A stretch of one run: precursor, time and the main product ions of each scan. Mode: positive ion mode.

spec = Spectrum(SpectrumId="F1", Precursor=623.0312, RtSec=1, moz=np.array([623.0331,540.0056,477.9899,558.0140,475.9937,393.9703,455.9883,415.9727,413.9784,541.0084,331.9547,351.9604,457.9862,289.9424,353.9542,478.9930,329.9590,287.9455,290.9274,373.9658,291.9378,333.9484,204.9744,125.9917,559.0223,395.9687,274.9359,349.9710]), RelativeIntensity=np.array([100,100,39,33,28,26,20,14,14,12,12,10,7,6,6,6,6,5,5,5,5,5,4,4,4,4,4,4]))

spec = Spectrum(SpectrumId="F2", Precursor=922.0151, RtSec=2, moz=np.array([922.0121,622.0222,301.1436,789.9897,530.8599,643.7538,678.9843]), RelativeIntensity=np.array([100,10,7,6,5,5,5]))

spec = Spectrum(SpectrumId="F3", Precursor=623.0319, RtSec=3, moz=np.array([623.0319,540.0046,477.9904,558.0182,475.9951,393.9696,455.9867,413.9768,415.9704,541.0075,331.9527,351.9586,289.9426,457.9814,478.9788,353.9573,291.9408,329.9571,333.9470,269.9353,373.9609,559.0221,290.9244,349.9660,416.9565,287.9430,395.9637]), RelativeIntensity=np.array([100,97,38,33,23,22,19,17,16,12,11,8,8,7,7,6,5,5,5,4,4,4,4,4,4,4,4]))

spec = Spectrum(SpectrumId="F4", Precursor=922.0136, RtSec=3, moz=np.array([922.0041,301.1413,789.9891]), RelativeIntensity=np.array([100,6,4]))

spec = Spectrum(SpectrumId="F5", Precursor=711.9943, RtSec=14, moz=np.array([226.9512,280.0928,242.9286,221.0208,158.9626,362.9227,430.9086,378.9075,244.9228,644.0074,106.9547,498.8822,446.8827,227.9428,294.9341,296.0651,200.9569,310.9043,643.9243,645.0213,281.0935,159.9706,363.9148,258.8968,237.9741,430.8547,174.9326,336.9016,448.8791,134.0175,580.8627,326.8991,266.9610]), RelativeIntensity=np.array([100,41,38,21,20,20,17,12,11,10,10,10,9,8,8,7,7,6,6,6,6,5,5,5,5,5,5,5,5,4,4,4,4]))

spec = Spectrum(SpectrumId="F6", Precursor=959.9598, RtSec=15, moz=np.array([280.0913,221.0168,296.0643,104.1081,226.9514,348.0785,281.0907,242.9260,430.9176,174.9371,484.0574,334.9495,416.0725,198.9764,362.9270,552.0463,634.8861,446.8890,158.9630,297.0699,294.9416,302.0704,222.0293,462.8680,200.9529,702.8618,538.8986,498.8869,566.9142,244.9346,362.8601,402.9312,566.8373,446.8443,552.0148,634.9918]), RelativeIntensity=np.array([100,26,26,19,15,10,10,9,6,6,5,5,5,5,5,4,4,4,4,4,3,3,3,3,3,3,3,3,2,2,2,2,2,2,2,2]))

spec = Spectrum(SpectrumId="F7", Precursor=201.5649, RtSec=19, moz=np.array([184.0740,190.9658,125.0007,104.1088,163.0301,181.0373,149.0120,172.9519,119.0028,137.0113,167.0244,136.9326,150.0362,100.9924,179.0255,185.0776,98.9824,145.0191,154.9343,105.1111,155.0292,131.0030,112.9925,97.0280,170.0986]), RelativeIntensity=np.array([100,24,23,17,13,12,10,9,9,7,7,6,5,5,4,4,4,4,3,3,3,3,2,2,2]))

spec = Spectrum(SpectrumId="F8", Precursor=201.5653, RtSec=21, moz=np.array([184.0752,190.9671,181.0338,163.0329,124.9978,185.0787,104.1093,119.0053,149.0154,136.9368,137.0122,167.0226,131.0011,174.9814,100.9908,183.0254,98.9866,112.9961,116.9825,125.9871,183.9843,102.0971,145.0208,139.0229,190.8958,154.0324,139.0387,146.0247,118.9199,159.0116,161.0127,144.0155,118.9901,155.0210,192.9642,175.9959]), RelativeIntensity=np.array([100,35,25,25,17,15,15,11,10,10,9,9,7,6,6,5,5,5,5,4,4,4,4,4,4,4,4,4,4,4,3,3,3,3,3,3]))

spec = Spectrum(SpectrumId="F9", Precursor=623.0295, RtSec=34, moz=np.array([540.0052,623.0301,477.9908,393.9709,558.0115,455.9880,475.9935,415.9706,413.9777,541.0104,331.9539,289.9457,351.9599,457.9826,373.9612,269.9330,478.9830,125.9957,353.9560,349.9642,290.9334,309.9552,291.9418,333.9412,287.9464,292.9244,329.9613,391.9793,393.9219,332.9431,352.9573,519.9984,245.9354,416.9673,602.0187,395.9671]), RelativeIntensity=np.array([100,93,39,30,29,26,24,20,16,14,14,10,9,8,7,6,6,6,5,5,5,5,4,4,4,4,4,4,4,4,4,4,4,4,4,4]))

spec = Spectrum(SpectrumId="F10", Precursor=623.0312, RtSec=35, moz=np.array([540.0058,623.0341,477.9897,558.0201,393.9725,455.9854,475.9957,413.9778,331.9524,541.0108,415.9727,289.9439,351.9620,457.9849,329.9600,353.9615,291.9442,311.9475,287.9466,245.9345,478.9863,333.9473,395.9690,411.9765,559.0240,204.9717,247.9310,391.9773,269.9399,414.9532,457.9521,354.9450,290.9218,349.9606]), RelativeIntensity=np.array([100,94,40,34,29,25,22,19,16,15,14,11,9,7,7,7,6,6,6,6,6,5,5,5,5,4,4,4,4,4,3,3,3,3]))

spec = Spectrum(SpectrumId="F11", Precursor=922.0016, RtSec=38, moz=np.array([922.0095,104.1066,280.0806,647.0509,434.1018,220.9937,221.0149]), RelativeIntensity=np.array([100,15,14,7,6,6,6]))

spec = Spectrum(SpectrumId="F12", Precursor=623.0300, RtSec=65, moz=np.array([540.0065,623.0294,477.9865,558.0166,475.9950,455.9877,393.9708,413.9785,415.9717,331.9539,351.9619,541.0049,289.9417,457.9885,311.9459,287.9471,125.9907,333.9509,395.9679,269.9346,353.9581,373.9632,478.9809,411.9801,349.9606,290.9260,494.0005,352.9490,291.9405,292.9262,354.9417]), RelativeIntensity=np.array([100,86,38,33,24,19,19,15,13,11,11,11,9,6,5,5,5,5,5,5,5,4,4,4,4,4,4,4,3,3,3]))

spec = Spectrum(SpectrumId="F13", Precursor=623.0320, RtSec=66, moz=np.array([540.0048,623.0314,477.9890,558.0169,475.9934,455.9891,393.9725,415.9742,413.9777,331.9525,541.0062,457.9825,289.9430,351.9601,353.9588,269.9375,478.9835,125.9923,291.9380,290.9255,311.9438,329.9595,333.9543,245.9384,287.9442,391.9749,414.9700,373.9612,292.9266,352.9461,559.0218,395.9687,542.0151,204.9713]), RelativeIntensity=np.array([100,88,41,30,25,25,23,17,16,12,11,9,9,8,7,6,6,5,5,5,5,4,4,4,4,4,4,4,4,4,3,3,3,3]))

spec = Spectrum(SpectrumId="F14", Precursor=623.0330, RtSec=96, moz=np.array([540.0057,623.0323,477.9901,558.0140,393.9705,455.9883,475.9911,413.9762,541.0131,331.9555,415.9740,351.9557,289.9415,457.9848,395.9677,411.9825,478.9818,353.9532,125.9939,287.9522,373.9645,290.9264,333.9519,559.0230,291.9379,391.9796,269.9346,311.9449,414.9665,204.9737,245.9399,247.9322,416.9598,309.9455,332.9462,352.9397]), RelativeIntensity=np.array([100,91,47,34,25,24,23,18,16,15,13,8,7,7,7,7,6,6,6,6,6,5,5,5,5,5,4,4,4,4,4,4,4,4,3,3]))

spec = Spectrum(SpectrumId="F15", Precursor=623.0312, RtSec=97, moz=np.array([540.0060,623.0316,477.9900,558.0156,393.9720,475.9926,455.9869,413.9817,415.9717,331.9533,541.0110,351.9591,289.9464,457.9795,125.9927,352.9454,478.9850,373.9639,329.9579,290.9262,559.0201,395.9689,333.9489,204.9776,248.9805,353.9545,287.9453,291.9377,391.9760,269.9374,416.9691,288.9377,245.9364,602.0329,476.9901,311.9425]), RelativeIntensity=np.array([100,84,36,35,22,22,20,17,15,13,12,8,8,6,5,5,5,5,5,5,4,4,4,4,4,4,4,4,4,3,3,3,3,3,3,3]))

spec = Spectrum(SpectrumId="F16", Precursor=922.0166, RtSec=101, moz=np.array([922.0182,790.0012,129.0578,243.0631,825.9958]), RelativeIntensity=np.array([100,9,9,5,5]))

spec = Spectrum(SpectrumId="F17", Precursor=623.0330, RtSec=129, moz=np.array([540.0068,623.0312,477.9879,558.0145,393.9695,475.9934,455.9870,413.9775,415.9705,331.9529,541.0034,351.9582,289.9418,457.9814,291.9340,478.9882,352.9500,353.9569,373.9602,287.9510,290.9301,333.9505,269.9442,329.9593,559.0191,245.9407,395.9706,349.9683]), RelativeIntensity=np.array([100,87,36,31,26,25,19,16,14,14,12,9,7,6,5,5,5,5,4,4,4,4,4,4,4,4,4,3]))

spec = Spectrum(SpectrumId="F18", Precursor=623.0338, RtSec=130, moz=np.array([540.0060,623.0341,477.9901,558.0177,475.9924,393.9708,455.9862,541.0052,415.9693,413.9746,331.9520,351.9600,457.9824,289.9431,290.9286,352.9494,373.9641,353.9593,559.0151,333.9428,478.9839,269.9362,274.9349,329.9554,311.9504,395.9668,349.9662,494.0042,204.9731,247.9320,416.9589,354.9457,287.9551,245.9391]), RelativeIntensity=np.array([100,96,44,38,25,24,22,16,14,14,11,11,8,8,6,5,5,5,5,5,4,4,4,4,4,4,4,4,4,4,3,3,3,3]))

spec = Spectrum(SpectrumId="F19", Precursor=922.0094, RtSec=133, moz=np.array([922.0107,344.9937,297.1297,303.1277,304.2754]), RelativeIntensity=np.array([100,6,5,5,4]))

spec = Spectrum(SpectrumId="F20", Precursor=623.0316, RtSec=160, moz=np.array([540.0031,623.0325,477.9896,558.0147,393.9703,455.9851,475.9946,413.9766,541.0040,415.9732,331.9547,351.9594,289.9467,353.9530,457.9895,287.9478,373.9673,349.9661,416.9620,291.9364,559.0189,329.9586,333.9515,245.9397,269.9361,395.9675,290.9290,311.9465,495.9984,494.0072,336.9479]), RelativeIntensity=np.array([100,96,39,30,24,23,20,14,14,12,11,9,8,7,7,6,6,5,5,5,5,4,4,4,4,4,4,4,4,4,3]))

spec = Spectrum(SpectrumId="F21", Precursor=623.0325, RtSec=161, moz=np.array([540.0062,623.0317,477.9897,558.0173,393.9699,475.9929,455.9877,415.9724,413.9766,541.0064,331.9545,351.9623,289.9418,373.9606,457.9861,353.9551,125.9949,311.9484,269.9373,395.9669,287.9487,478.9872,291.9406,559.0219,352.9453,248.9821,371.9648,274.9373,290.9276,333.9514,329.9540,411.9792,391.9796,309.9528,204.9730,542.0154]), RelativeIntensity=np.array([100,96,44,35,26,21,20,14,14,12,11,11,7,7,7,7,6,5,5,5,5,5,5,5,5,4,4,4,4,4,4,4,4,3,3,3]))

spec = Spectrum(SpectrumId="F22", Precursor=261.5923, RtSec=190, moz=np.array([184.0751,240.1023,255.0892,257.1060,181.0279,125.0004,216.9728,185.0747,241.0719,104.1016,190.9647,164.0722,231.0952,241.0999,259.0948,227.0840,255.0460,191.0218,199.0493,239.1033,104.9850,126.0003,165.0748,175.0237,219.0700,242.1084,209.0373,205.0356,235.1232,180.9897,193.0634,259.0364,112.1126,167.0122,215.0672,257.0699]), RelativeIntensity=np.array([100,29,24,20,18,16,16,12,12,10,10,10,10,9,9,9,8,7,7,7,7,7,6,6,6,6,6,6,6,6,6,6,6,6,6,6]))

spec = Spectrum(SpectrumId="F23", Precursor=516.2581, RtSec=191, moz=np.array([184.0746,104.1093,516.2529,185.0804,258.1110,271.1137,215.1328,125.0035,105.1124,258.0871,184.0107,249.0690,186.0821,181.0267,227.1348,499.2517,319.0690]), RelativeIntensity=np.array([100,32,12,8,5,5,5,5,3,3,3,2,2,2,2,2,2]))

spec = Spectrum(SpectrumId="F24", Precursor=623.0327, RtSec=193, moz=np.array([623.0341,540.0057,477.9894,558.0157,393.9717,475.9927,455.9878,413.9766,331.9576,415.9728,541.0088,289.9441,351.9601,290.9279,353.9515,373.9594,457.9789,269.9381,291.9458,478.9892,311.9481,125.9918,352.9479,287.9477,329.9569,333.9441,332.9413,395.9614,493.9990,411.9804,414.9681]), RelativeIntensity=np.array([100,100,44,37,25,24,22,17,15,14,13,9,8,7,6,5,5,5,5,5,5,5,4,4,4,4,4,4,4,3,3]))

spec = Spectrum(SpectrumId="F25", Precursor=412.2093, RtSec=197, moz=np.array([184.0741,104.1064,124.9969,155.1108,199.0377,301.1107,310.1261,379.2100,320.1896,319.1083,163.0348,258.0890,245.1358,410.2027,185.0804,183.9926,286.1891,181.0082,316.1147,193.0930,227.0794,98.0335,318.1649,175.0329,193.1494,195.1135,291.0276,184.0237,188.0670,377.1534,127.0982,309.9463,151.0824,318.0415,156.1060,243.0643]), RelativeIntensity=np.array([100,21,12,10,7,6,6,6,6,5,5,5,5,5,5,5,5,4,4,4,4,4,4,4,4,4,4,4,4,4,4,4,4,4,4,4]))

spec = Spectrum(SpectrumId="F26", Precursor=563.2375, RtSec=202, moz=np.array([319.1075,285.1330,184.0703,301.0974,302.1004,320.1050,245.0704,519.1417,263.0690,283.1013,104.1100,299.1603,182.0977,245.1632,425.1223,289.0945,391.1361,241.1007,317.0687,337.0982,304.0912,373.2408,148.0137,252.1850,561.2573,300.1643,321.1116,225.1217,293.0983,211.0955,254.0813,403.1732,145.1012,203.0415,323.0930,525.1323]), RelativeIntensity=np.array([100,39,37,30,12,11,9,7,7,7,7,7,6,6,6,6,6,5,5,5,5,5,5,5,5,5,5,5,5,5,5,4,4,4,4,4]))

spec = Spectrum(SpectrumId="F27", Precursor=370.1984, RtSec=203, moz=np.array([184.0743,187.1306,124.9992,104.1073,185.0749,247.9358,263.1013,297.1055,224.1079,368.1775,210.0501,265.1140,271.0639,251.1769,283.0444,188.0769,299.0711,244.0584,153.0873,138.9936,147.0840,194.0314,292.1654,145.0666,126.0195,168.0894,167.0293,199.0731,311.0797,229.8884,352.1938,167.0658,354.1691,127.0776,225.0200]), RelativeIntensity=np.array([100,21,17,11,10,7,6,5,5,5,5,5,5,5,5,5,4,4,4,4,4,4,4,4,4,4,4,4,4,4,4,4,4,4,4]))

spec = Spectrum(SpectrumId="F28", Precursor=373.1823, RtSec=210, moz=np.array([373.1823,371.1618,267.1170,184.0751,137.0605,334.0508,331.9576,254.0665,175.0805,244.1219,172.9590,97.0617,171.1053,257.0916,265.1063,175.0358,355.1073,125.0665,253.1077,310.9796,319.1273,97.0913,164.0802,105.1113,147.1168,201.0063,264.1212,104.1043,229.0611,243.9252,226.0671,301.1023,324.1639,287.1269,147.0858,274.1193]), RelativeIntensity=np.array([100,19,11,7,6,6,6,6,6,6,5,5,5,5,5,5,5,5,5,5,4,4,4,4,4,4,4,4,4,4,4,4,4,4,4,4]))

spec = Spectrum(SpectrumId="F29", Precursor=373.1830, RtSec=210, moz=np.array([373.1858,371.1712,267.1190,313.9463,241.1013,184.0677,259.1070,137.0629,183.1174,246.0759,329.1519,195.0573,245.1086,244.1073,160.0966,177.0628,251.0829,268.0943,279.1177,105.0681,355.1648,201.0732,247.0641,257.0912,259.0625,172.0598,195.1065,98.1072,109.0220,182.0532,191.0250,263.1025,213.1123,103.0407,153.0938,298.1809]), RelativeIntensity=np.array([100,25,15,10,9,9,9,8,8,8,7,6,6,6,6,6,6,6,6,5,5,5,5,5,5,5,5,5,5,5,5,5,5,4,4,4]))

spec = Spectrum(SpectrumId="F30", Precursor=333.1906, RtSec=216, moz=np.array([331.2102,184.0706,331.1453,316.1890,213.1254,215.0161,263.0773,109.1083,227.0591,327.1028,240.0855,285.0732,107.0496,229.1059,136.0840,215.1363,261.1188,137.0615,177.0234,204.1434,217.0532,206.1519,95.0421,255.0965,125.0965,331.2673,111.0449,244.0757,275.1179,190.0805,120.0563,260.1450,302.1889,211.1139,153.0742]), RelativeIntensity=np.array([100,11,9,7,6,5,5,5,5,4,4,4,4,4,4,4,4,4,4,4,4,4,4,4,4,3,3,3,3,3,3,3,3,3,3]))

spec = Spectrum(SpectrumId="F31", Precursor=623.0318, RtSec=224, moz=np.array([540.0054,623.0328,477.9893,558.0140,475.9933,393.9705,455.9880,415.9685,413.9750,331.9497,541.0087,351.9579,539.9149,184.0766,289.9455,269.9383,329.9601,125.9944,287.9452,299.1468,457.9784,395.9657,291.9378,353.9560,478.9942,559.0191,411.9833,373.9695,290.9311,476.9972,204.9724,391.9743,247.9346,416.9642,311.9498,267.9484]), RelativeIntensity=np.array([100,87,41,33,22,21,16,15,14,12,11,10,8,8,7,6,5,5,5,5,5,4,4,4,4,4,4,4,4,4,4,4,3,3,3,3]))

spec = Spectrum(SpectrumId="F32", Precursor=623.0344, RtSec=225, moz=np.array([540.0073,623.0332,477.9904,558.0163,393.9722,475.9942,455.9862,415.9754,413.9758,331.9522,541.0103,351.9578,457.9838,289.9433,287.9535,311.9526,478.9888,333.9508,184.0754,353.9612,411.9774,395.9659,416.9517,269.9426,349.9630,125.9889,559.0100,352.9406,247.9352]), RelativeIntensity=np.array([100,93,36,28,24,24,17,17,15,13,11,9,9,7,6,5,5,5,5,5,4,4,4,4,4,4,4,4,3]))

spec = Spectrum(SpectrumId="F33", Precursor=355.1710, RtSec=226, moz=np.array([355.1741,184.0762,99.0484,353.1524,233.0726,131.0834,105.0726,249.0627,181.0693,353.1995,262.1432,130.0805,250.0927,198.0686,262.1685,199.1160,101.0238,231.1349,129.0370,229.0411,178.0537,162.9796,254.1577,199.0553,107.0739,149.0513,155.0799,210.0305,191.1102,205.0953,95.0510,106.0643,201.0366,223.1321,261.1089,294.0403]), RelativeIntensity=np.array([100,18,16,8,7,7,6,6,6,6,6,5,5,5,5,5,5,5,5,5,5,5,5,4,4,4,4,4,4,4,4,4,4,4,4,4]))

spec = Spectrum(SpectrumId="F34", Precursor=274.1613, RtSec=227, moz=np.array([184.0753,104.1080,220.1713,262.2162,124.9982,192.1356,179.1298,242.1897,98.9835,122.0636,136.0741,124.9721,206.1530,121.0979,221.1509,263.2257,107.0932,189.1214,185.0735,197.1158,194.1256,180.1241,185.0486,178.1248,169.0825,262.1725,104.0782,207.1538,209.1198,212.1025,150.1229,234.1696,126.0056,258.1154,141.0742,216.0329]), RelativeIntensity=np.array([100,34,28,22,20,12,11,10,8,8,7,4,4,4,3,3,3,3,3,3,3,3,3,3,3,3,2,2,2,2,2,2,2,2,2,2]))

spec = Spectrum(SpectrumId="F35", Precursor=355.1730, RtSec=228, moz=np.array([355.1719,184.0669,353.1941,353.1521,179.0809,217.1227,157.1044,206.0945,105.0723,135.1172,125.0938,266.1331,130.9474,241.1076,162.1156,194.1168,220.1502,146.0752,225.1212,295.1091,239.1659,322.2021,166.1441,199.1142,263.1792,99.0431,141.1180,145.0980,262.1801,167.0965,268.2246,283.1378,185.0649,231.1040,337.2180,147.0613]), RelativeIntensity=np.array([100,16,13,8,8,8,8,8,8,7,6,6,6,6,6,6,6,5,5,5,5,5,5,5,5,5,5,5,5,5,5,5,5,5,5,5]))

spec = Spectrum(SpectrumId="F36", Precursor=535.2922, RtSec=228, moz=np.array([383.2925,401.3032,184.0765,251.1834,365.2799,384.2899,159.1165,269.1876,211.1434,145.1034,225.1655,171.1177,402.3068,227.1374,239.1734,183.1172,215.1454,104.1104,419.3151,187.1422,383.2257,209.1305,201.1610,129.0894,209.0539,283.2026,366.2703,169.1057,185.1316,229.1521,401.2437,295.2320,237.1643,173.1373,255.1821,257.1964]), RelativeIntensity=np.array([100,44,39,28,24,20,18,15,15,15,13,12,11,11,11,10,10,10,10,9,9,9,9,8,8,8,8,8,7,7,7,7,7,7,7,7]))

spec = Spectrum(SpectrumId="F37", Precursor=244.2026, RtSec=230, moz=np.array([212.1773,169.1357,130.1218,194.1653,138.1301,213.1786,156.1408,123.0775,139.1096,195.1667,175.0442,149.0899,170.1437,112.1136,107.0841,181.1298,198.0161,121.1004,112.0439,131.0804,153.0997,203.0494,195.0883,110.0942,151.1249,97.0506,97.0715,133.0724,205.0740,114.0995,135.0842,167.1587,125.0710,97.1003,137.1010,233.0694]), RelativeIntensity=np.array([100,36,27,26,17,13,13,8,8,8,7,6,6,5,5,5,5,5,4,4,4,4,4,4,4,4,4,4,4,4,4,4,4,4,4,4]))

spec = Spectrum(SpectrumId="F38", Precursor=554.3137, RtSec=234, moz=np.array([184.0737,250.1156,393.2805,267.1681,375.2662,209.1228,500.2827,185.0761,126.0241,201.1570,248.0918,534.2570,281.1911,223.1505,411.2809,285.1765,518.2473,500.2502,477.3146,253.1903,255.1720,297.1695,501.2874,104.1003,225.1736,125.0029,222.0772,264.1800,538.2700,237.1596,113.0993,147.0783,169.0990,501.2481,148.0054,381.2787]), RelativeIntensity=np.array([100,20,17,12,12,12,11,11,10,10,9,9,9,8,8,8,8,8,7,7,7,7,7,6,6,6,6,6,6,6,6,6,6,6,6,6]))

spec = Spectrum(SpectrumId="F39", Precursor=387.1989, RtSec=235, moz=np.array([387.1968,327.0730,105.0670,385.1185,385.1603,245.1152,209.0804,184.0770,251.0461,181.1061,327.1839,178.0659,152.0610,173.0714,277.0840,271.1301,109.0299,204.0917,205.0464,153.0678,175.1152,306.1785,315.1567,140.0307,160.1180,123.0473,283.1118,142.0687,260.1169,292.1124,167.0370,179.0688,260.0394,183.1395,370.2474,165.0914]), RelativeIntensity=np.array([100,13,7,6,6,6,5,5,5,5,4,4,3,3,3,3,3,3,3,3,3,3,3,3,3,3,3,3,3,3,3,3,3,3,3,3]))

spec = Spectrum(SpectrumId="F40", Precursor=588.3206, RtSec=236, moz=np.array([184.0754,299.1443,311.1488,250.1100,500.2781,126.0274,157.1015,409.2780,251.1798,391.2633,518.2914,145.1075,375.2627,383.2917,300.1526,312.1550,269.1890,225.1616,407.2438,465.2661,227.1760,310.1677,104.1087,311.1109,313.1579,195.1182,239.1784,516.2702,534.2775,297.1405,392.1815,265.1530,399.2944,552.2936,283.1703,557.9986]), RelativeIntensity=np.array([100,57,34,31,25,22,20,18,18,17,15,15,13,12,12,12,12,12,12,11,11,11,11,11,10,10,10,10,10,9,9,9,9,9,9,9]))

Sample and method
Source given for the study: animalia
MS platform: maXis
Preparation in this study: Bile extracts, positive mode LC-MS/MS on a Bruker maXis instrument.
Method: positive mode LC-MS/MS, maXis
Material: bile
Title: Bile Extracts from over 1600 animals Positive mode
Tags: Bile Acids, Animals, Bile Salts
